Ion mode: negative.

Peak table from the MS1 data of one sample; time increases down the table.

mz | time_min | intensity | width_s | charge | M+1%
135.045 | 3.55 | 2.0e1 | 7 | - | -
175.061 | 3.55 | 8.1e0 | 6 | - | -
183.016 | 3.56 | 1.4e1 | 6 | - | -
455.101 | 3.57 | 3.9e1 | 8 | - | -
102.949 | 3.57 | 2.1e1 | 22 | - | -
135.041 | 3.57 | 2.0e1 | 6 | - | -
747.244 | 3.57 | 1.0e1 | 4 | - | -
111.008 | 3.59 | 9.1e0 | 3 | - | -
132.869 | 3.59 | 8.1e0 | 4 | - | -
901.272 | 3.59 | 9.0e0 | 4 | - | -
152.898 | 3.59 | 7.1e0 | 7 | - | -
1377.488 | 3.61 | 8.1e0 | 5 | - | -
103.922 | 3.62 | 1.1e1 | 11 | - | -
134.989 | 3.62 | 8.1e0 | 7 | - | -
134.876 | 3.63 | 1.1e1 | 8 | - | -
145.932 | 3.64 | 9.1e0 | 8 | - | -
116.930 | 3.66 | 3.5e1 | 6 | - | -
492.106 | 3.67 | 3.0e1 | 5 | - | -
581.158 | 3.67 | 1.1e1 | 5 | - | -
136.872 | 3.67 | 7.9e0 | 3 | - | -
128.926 | 3.67 | 7.1e0 | 4 | - | -
459.050 | 3.68 | 7.1e0 | 3 | - | -
784.142 | 3.69 | 2.3e1 | 6 | - | -
455.107 | 3.70 | 3.9e1 | 6 | - | -
205.053 | 3.70 | 9.6e0 | 5 | - | -
183.012 | 3.70 | 1.4e1 | 9 | - | -
372.044 | 3.71 | 2.4e1 | 6 | - | -
190.050 | 3.73 | 1.7e1 | 5 | - | -
1134.314 | 3.74 | 5.9e1 | 3 | 1 | 47
870.133 | 3.74 | 1.7e1 | 6 | - | -
146.934 | 3.74 | 8.9e0 | 7 | - | -
775.190 | 3.75 | 4.2e1 | 3 | - | -
773.195 | 3.75 | 3.6e1 | 3 | - | -
593.153 | 3.75 | 2.7e1 | 4 | - | -
831.068 | 3.75 | 7.1e0 | 4 | - | -
447.045 | 3.75 | 5.8e1 | 3 | - | -
792.117 | 3.75 | 3.5e1 | 4 | - | -
359.010 | 3.76 | 4.7e1 | 3 | - | -
101.023 | 3.76 | 1.2e1 | 5 | - | -
400.077 | 3.77 | 3.8e1 | 5 | - | -
